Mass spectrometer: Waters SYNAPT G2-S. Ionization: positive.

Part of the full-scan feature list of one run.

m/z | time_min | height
170.129 | 7.27 | 3.3e2
624.650 | 7.27 | 2.5e2
256.962 | 7.27 | 3.6e2
183.113 | 7.27 | 3.2e2
136.062 | 7.27 | 2.6e2
280.094 | 7.28 | 3.6e2
609.387 | 7.32 | 2.2e2
275.050 | 7.33 | 2.6e2
214.954 | 7.34 | 2.6e2
171.149 | 7.34 | 2.5e2
768.122 | 7.34 | 2.4e2
214.954 | 7.37 | 2.2e2
653.412 | 7.37 | 2.2e2
564.357 | 7.39 | 4.9e2
520.330 | 7.39 | 4.8e2
150.113 | 7.39 | 3.0e2
187.143 | 7.39 | 2.4e2
256.965 | 7.40 | 4.4e2
124.023 | 7.41 | 2.2e2
411.134 | 7.41 | 4.6e2
652.402 | 7.42 | 3.4e2
82.998 | 7.42 | 3.2e2
608.381 | 7.42 | 2.9e2
214.955 | 7.44 | 2.5e2
428.035 | 7.48 | 3.0e2
256.961 | 7.48 | 3.9e2
111.092 | 7.48 | 3.2e2
207.149 | 7.49 | 2.7e2
696.432 | 7.49 | 2.6e2
564.361 | 7.49 | 2.9e2
608.380 | 7.50 | 2.8e2
136.061 | 7.51 | 2.4e2
1001.154 | 7.51 | 2.5e2
171.150 | 7.52 | 2.6e2
170.129 | 7.53 | 3.7e2
183.114 | 7.53 | 2.7e2
256.965 | 7.54 | 4.4e2
128.953 | 7.54 | 3.7e2
256.962 | 7.54 | 2.6e2
696.441 | 7.55 | 4.6e2
